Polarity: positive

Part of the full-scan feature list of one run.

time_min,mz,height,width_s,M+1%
0.27,203.222,1.4e5,2,10
0.29,129.135,5.5e4,3,9
0.29,146.164,4.8e4,2,8
0.29,112.109,4.5e4,3,7
0.31,110.006,4.7e5,2,-
0.31,128.017,3.2e5,2,-
0.31,123.037,9.4e4,2,14
0.31,260.010,7.6e4,2,-
0.31,243.995,6.0e4,2,-
0.31,112.005,5.4e4,2,-
0.31,111.007,5.4e4,2,-
0.31,151.033,4.3e4,2,18
0.31,223.987,1.8e5,2,-
0.31,82.012,4.4e4,2,-
0.32,130.085,1.3e5,1,6
0.32,304.893,5.0e4,1,-
0.33,223.023,1.5e5,1,-
0.33,320.865,1.0e5,1,-
0.33,207.047,6.3e4,1,-
0.33,336.842,5.9e4,1,-
0.33,358.999,4.3e4,1,-
0.33,374.971,3.9e4,2,-
0.33,206.885,3.3e5,1,-
0.33,122.924,2.6e5,1,-
0.33,290.846,1.5e5,1,-
0.33,494.809,1.3e5,1,-
0.33,426.822,1.2e5,1,-
0.33,190.910,1.1e5,1,-
0.33,258.896,1.1e5,1,-
0.33,510.783,1.1e5,1,-
0.33,410.847,9.3e4,1,-
0.33,478.836,7.7e4,1,-
0.33,442.794,6.7e4,1,-
0.33,358.832,5.0e4,1,-
0.33,526.757,4.9e4,1,-
0.33,292.844,3.9e4,1,-
0.33,562.794,3.8e4,1,-
0.34,251.029,1.7e5,1,-
0.34,201.930,1.6e5,1,-
0.34,239.918,1.4e5,2,-
0.34,255.893,1.4e5,1,-
0.35,296.065,6.9e5,1,6
0.35,222.028,5.3e5,1,-
0.35,364.904,8.3e4,2,-
0.35,104.106,7.9e5,2,4
0.35,175.117,5.9e5,2,6
0.35,203.049,1.7e5,2,6
0.35,367.135,1.1e5,1,-
0.35,206.052,1.0e5,2,-
0.35,348.929,6.4e4,2,-
0.35,358.183,4.7e4,1,-
0.36,184.072,3.6e6,1,5
0.36,258.110,1.6e6,2,-
0.36,130.048,1.4e5,1,5
0.36,184.316,7.9e4,1,-
0.36,162.110,1.7e6,2,6
0.36,489.116,2.6e5,2,12
0.36,527.070,9.9e4,2,14
0.36,511.095,6.9e4,2,-
0.36,126.019,4.7e4,2,-
0.36,148.058,3.9e4,2,-
0.37,98.983,2.7e5,2,-
0.37,132.074,1.8e6,2,4
0.37,118.084,5.6e5,2,4
0.37,261.100,1.1e5,2,-
0.38,381.078,1.7e5,3,10
0.38,365.102,1.1e5,3,11
0.38,90.053,1.0e5,2,3
0.38,465.051,1.0e5,1,14
0.38,146.115,8.6e4,1,-
0.38,287.242,7.6e4,1,14
0.38,543.134,3.7e4,2,18
0.38,427.095,2.6e5,2,12
0.38,134.116,9.0e4,2,7
0.38,116.069,6.0e4,2,6
0.39,144.099,5.4e5,1,-
0.40,348.069,1.2e6,1,8
0.40,160.131,1.9e5,1,8
0.40,214.063,1.2e5,1,-
0.40,136.059,1.0e5,2,-
0.40,517.265,7.6e4,1,-
0.40,112.048,5.7e4,2,-
0.40,364.063,4.3e4,2,-
0.40,362.014,3.7e4,2,-
0.41,204.123,1.5e6,2,8
0.42,203.048,3.7e4,5,-
0.43,177.956,1.4e5,9,-
0.43,136.929,3.7e4,10,-
0.52,214.917,1.2e6,1,-
0.52,84.958,1.1e6,1,-
0.52,298.042,1.2e5,1,-
0.52,279.093,8.8e4,1,-
0.52,241.977,4.1e4,3,-
0.54,136.059,1.2e5,2,-
0.54,348.069,1.9e6,1,8
0.54,112.048,5.9e4,2,-
0.55,364.064,1.4e5,2,9
0.55,152.053,8.8e4,2,6
0.55,203.136,5.4e4,2,-
0.55,219.017,1.3e5,2,6
0.55,174.989,1.3e5,3,4
0.56,169.034,1.7e5,2,-
0.56,204.120,1.3e6,2,7
0.57,123.053,2.3e6,2,5
0.58,133.028,1.1e5,3,-
0.58,150.054,4.5e4,3,6
0.59,308.089,1.3e6,3,8
0.59,346.037,9.5e4,3,-
0.59,179.046,8.8e4,3,5
0.59,330.068,4.0e4,3,13
0.60,137.044,2.5e6,3,5
0.60,159.025,1.2e5,3,6
0.60,220.995,5.4e4,3,-
0.60,119.032,4.0e4,3,-
0.68,348.068,1.4e5,4,9
0.68,236.989,4.2e4,3,8
0.68,153.039,6.6e5,3,-
0.76,202.177,7.9e4,4,11
0.82,152.053,7.8e4,9,-
0.83,261.054,4.0e4,9,9
0.84,329.027,1.0e5,6,11
0.84,113.031,4.3e4,6,-
0.84,267.056,2.2e5,5,8
0.86,136.073,2.9e5,4,6
0.86,165.052,2.3e5,4,7
0.86,123.042,1.2e5,4,7
0.86,119.046,9.7e4,4,8
0.86,147.041,8.6e4,4,8
0.86,182.078,1.7e5,4,8
0.99,216.050,4.9e4,4,-
1.00,132.100,5.6e4,3,8
1.02,214.917,1.2e6,1,-
1.02,84.958,1.2e6,1,-
1.02,298.041,1.2e5,1,-
1.02,316.052,4.7e4,2,-
1.03,635.138,5.0e4,5,24
1.04,307.084,1.6e6,5,22
1.04,613.162,6.0e5,4,19
1.04,484.116,1.6e5,4,14
1.04,651.106,1.1e5,5,21
1.04,355.071,4.5e4,5,12
1.04,318.067,3.9e4,5,34
1.04,326.057,3.7e5,4,20
1.04,345.029,1.1e5,7,23
1.04,130.047,4.5e4,5,-
1.04,298.568,3.7e4,4,26
1.25,268.103,5.8e5,5,-
1.25,136.059,1.9e5,5,5
1.25,290.083,5.2e4,6,10
1.25,269.103,5.0e4,5,10
1.33,143.995,1.3e5,29,-
1.34,125.983,1.6e5,30,-
1.35,214.089,7.1e4,131,-
1.46,152.055,3.7e5,6,-
1.46,574.161,4.9e4,6,21
1.47,307.042,2.0e5,10,9
1.47,353.038,1.5e5,7,10
1.47,220.995,1.0e5,6,-
1.47,292.069,6.4e4,6,12
1.47,284.095,5.0e4,3,12
1.47,621.120,4.6e4,5,34
1.47,559.155,1.9e6,6,18
1.47,291.070,8.0e5,9,-
1.47,559.392,8.7e4,6,7
1.47,422.102,6.3e4,4,35
1.47,638.111,5.2e4,5,20
1.47,137.315,4.1e4,5,-
1.48,137.044,2.6e6,8,6
1.48,119.033,4.6e4,6,-
1.52,214.917,1.2e6,1,-
1.52,186.922,2.5e5,3,-
1.52,298.041,1.2e5,1,-
1.52,232.927,1.1e5,2,-
1.52,279.093,6.8e4,2,-
1.52,316.052,4.4e4,2,-
1.52,241.978,4.1e4,2,-
1.66,173.078,6.3e4,5,6
1.73,143.998,1.4e5,21,-
1.78,188.067,7.4e4,3,8
1.87,630.085,7.5e4,2,18
1.87,346.034,6.2e4,2,23
1.87,542.067,5.3e4,2,15
1.87,327.060,4.4e4,2,22
1.87,112.050,5.7e4,2,-
1.87,355.037,4.4e4,2,24
1.87,653.110,4.4e4,2,20
1.88,152.056,8.7e4,2,-
1.88,669.105,5.8e4,2,18
1.89,303.167,4.6e4,2,14
1.89,479.580,4.0e4,2,35
1.90,120.082,2.6e6,3,9
1.90,103.055,5.0e5,2,6
1.90,166.086,4.8e5,3,8
1.90,95.049,5.7e4,2,6
1.90,118.066,5.4e4,2,-
1.90,250.038,4.9e4,3,11
1.90,120.337,4.6e4,2,-
1.93,320.098,4.3e5,2,10
1.93,617.202,7.7e4,1,24
1.93,336.069,7.4e4,2,11
1.97,250.093,5.1e4,2,12
1.98,265.080,3.7e4,2,-
2.02,214.917,1.2e6,1,-
2.02,84.958,1.1e6,1,-
2.02,232.927,1.2e5,2,-
2.02,298.041,9.2e4,1,14
2.02,279.093,6.7e4,2,-
2.02,241.978,4.8e4,2,-
2.04,348.104,3.9e4,2,12
2.10,172.073,8.4e5,2,5
2.10,128.047,2.0e5,2,-
2.11,217.107,6.1e5,2,6
2.12,230.141,8.7e4,2,12
2.22,232.154,1.6e5,2,10
2.22,297.169,1.3e5,2,30
2.22,417.244,5.3e4,2,17
2.23,365.210,1.4e5,2,33
2.24,302.196,4.3e4,2,16
2.25,185.012,1.4e5,2,5
2.25,226.040,1.1e5,2,7
2.25,244.050,5.7e4,2,8
2.25,315.092,5.0e4,2,22
2.25,210.062,4.5e4,2,-
2.25,166.039,4.2e4,2,13
2.26,331.072,2.8e5,2,9
2.26,391.227,6.5e4,2,61
2.30,261.130,1.4e5,2,8
2.30,298.096,5.6e4,2,12
2.33,148.113,4.0e5,2,8
2.33,188.071,2.0e6,2,9
2.33,146.060,2.8e5,2,7
2.33,118.066,1.6e5,2,7
2.33,144.081,1.5e5,2,8
2.33,205.097,7.2e4,2,12
2.33,485.359,6.8e4,2,24
2.33,170.060,5.7e4,2,11
2.33,132.081,4.0e4,2,-
2.33,115.054,3.9e4,2,-
2.33,159.092,3.8e4,2,-
2.33,117.058,3.7e4,2,-
2.38,143.998,7.3e4,15,-
2.40,437.265,1.1e5,2,42
2.44,305.158,7.7e4,2,11
2.44,686.317,8.8e4,2,30
2.45,362.636,4.1e4,2,43
2.52,214.917,1.3e6,1,4
2.52,84.958,1.1e6,1,-
2.52,344.876,2.3e5,1,-
2.52,232.927,1.2e5,2,-
2.52,298.041,8.2e4,2,-
2.52,279.093,7.6e4,1,17
2.52,241.977,4.1e4,2,-
2.53,510.585,2.8e5,2,73
2.56,349.184,7.7e4,2,13
2.56,327.200,3.8e4,2,14
2.60,709.937,2.0e6,2,1
2.60,710.078,1.9e6,2,0
2.60,828.091,1.4e6,2,3
2.60,710.225,1.3e6,2,-
2.60,709.795,1.3e6,2,5
2.60,827.925,9.1e5,2,142
2.60,828.422,8.8e5,2,-
2.60,710.367,8.0e5,2,-
2.60,621.323,5.1e5,2,-
2.60,621.445,4.8e5,2,-
2.60,710.509,4.2e5,2,-
2.60,709.649,4.0e5,2,45
2.60,621.574,3.5e5,2,-
2.60,621.200,3.2e5,2,73
2.60,993.504,3.0e5,3,9
2.60,827.755,3.0e5,2,-
2.60,993.704,2.7e5,2,3
2.60,828.756,2.5e5,2,-
2.60,834.415,2.1e5,2,7
2.60,993.304,2.0e5,2,27
2.60,993.907,1.9e5,2,-
2.60,715.361,1.5e5,2,-
2.60,834.247,1.5e5,2,128
2.60,715.503,1.4e5,2,-
2.60,621.823,1.3e5,2,-
2.60,834.748,1.2e5,2,4
2.60,621.069,1.1e5,2,20
2.60,994.104,1.1e5,2,-
2.60,715.645,1.0e5,2,-
2.60,715.219,9.9e4,2,6
2.60,993.101,6.6e4,2,-
2.60,715.788,6.6e4,2,-
2.60,694.931,6.1e4,2,-
2.60,695.072,5.5e4,2,-
2.60,621.945,5.1e4,2,-
2.60,834.081,4.7e4,2,-
2.60,694.788,4.5e4,2,-
2.60,840.739,4.2e4,2,-
2.60,835.080,4.1e4,2,-
2.60,695.216,4.1e4,2,-
2.60,831.752,4.0e4,2,91
2.60,679.071,3.8e4,2,-
2.61,993.511,2.4e5,2,11
2.61,642.479,4.3e4,2,-
2.61,749.396,4.1e4,2,-
2.61,642.624,3.8e4,2,-
2.61,316.212,3.0e5,2,13
2.66,393.209,6.4e4,2,13
2.66,388.253,4.4e4,2,16
2.67,706.087,1.1e5,2,-
2.67,706.229,1.0e5,2,-
2.67,706.370,8.7e4,2,-
2.67,705.946,7.7e4,1,-
2.67,823.596,6.8e4,2,-
2.67,617.951,5.9e4,3,-
2.67,823.428,5.2e4,2,111
2.67,823.931,4.8e4,2,-
2.67,618.204,4.3e4,2,-
2.67,617.829,3.8e4,3,78
2.67,667.096,8.3e4,2,41
2.67,666.843,5.8e4,2,98
2.67,618.073,5.5e4,2,-
2.67,706.511,4.2e4,2,-
2.69,543.616,4.5e4,2,84
2.70,758.974,3.6e5,2,3
2.70,758.774,3.1e5,2,8
2.70,759.176,2.8e5,2,-
2.70,948.467,1.8e5,2,8
2.70,759.378,1.6e5,2,-
2.70,948.215,1.5e5,2,81
2.70,777.884,1.5e5,2,50
2.70,758.578,1.2e5,2,-
2.70,777.633,9.4e4,2,140
2.70,759.571,6.9e4,2,-
2.70,766.363,6.3e4,2,10
2.70,766.565,6.1e4,2,-
2.70,947.963,6.0e4,2,-
2.71,948.969,6.7e4,2,-
2.71,766.761,4.7e4,2,-
2.75,538.782,3.8e4,2,-
2.75,432.281,5.7e4,2,15
2.75,437.234,5.1e4,2,15
2.76,599.389,3.8e4,2,30
2.78,397.227,1.2e5,2,41
2.82,578.307,4.2e4,2,104
2.84,476.305,4.5e4,2,19
2.84,235.181,3.9e5,2,12
2.87,469.499,4.2e4,2,68
2.87,393.204,2.7e5,2,36
2.87,393.456,2.4e5,2,-
2.87,469.752,5.5e4,2,-
2.88,523.932,1.4e5,2,86
2.95,448.210,4.3e4,2,70
2.99,459.482,5.0e4,2,-
3.00,459.228,4.1e4,3,70
3.02,214.917,1.2e6,1,4
3.02,84.958,1.0e6,1,-
3.02,344.876,2.1e5,2,-
3.02,232.927,1.1e5,1,-
3.02,279.093,7.1e4,1,-
3.02,298.041,6.1e4,1,-
3.12,470.761,8.6e4,2,55
3.14,713.687,6.1e4,2,115
3.15,260.185,5.2e4,2,-
3.17,182.189,4.9e4,2,12
3.21,430.242,4.0e4,2,18
3.31,406.651,6.0e4,2,36
3.33,705.142,4.0e4,4,-
3.39,655.959,4.2e4,2,-
3.51,484.233,6.1e5,2,21
3.52,214.917,1.2e6,1,-
3.52,84.958,1.0e6,1,-
3.52,186.921,2.2e5,2,-
3.52,344.875,2.1e5,1,-
3.52,232.927,1.1e5,1,-
3.52,279.093,6.8e4,1,17
3.52,298.042,6.1e4,1,-
3.54,218.212,8.9e4,2,11
3.55,289.226,1.3e5,2,19
3.56,678.572,4.1e4,2,-
3.56,678.774,3.8e4,2,-
3.58,312.194,3.9e4,3,20
3.62,233.077,1.1e5,2,9
3.63,646.576,9.7e4,2,6
3.63,646.325,6.0e4,2,125
3.63,647.077,3.7e4,2,-
3.64,326.209,7.0e4,2,20
3.68,737.403,6.8e4,2,-
3.68,884.682,6.8e4,3,-
3.68,884.881,5.2e4,2,-
3.68,884.480,5.1e4,2,17
3.68,737.237,5.1e4,2,114
3.69,884.676,5.9e4,3,-
3.71,258.186,1.1e5,2,15
3.73,272.200,9.2e4,2,17
3.75,312.195,4.9e4,2,20
3.77,761.917,1.8e5,2,3
3.77,914.093,1.8e5,2,5
3.77,761.749,1.4e5,2,115
3.77,914.291,1.4e5,2,3
3.77,913.895,1.2e5,2,17
3.77,762.246,1.1e5,2,-
3.77,914.496,9.3e4,2,-
3.77,326.209,7.4e4,2,19
3.77,761.580,6.1e4,2,43
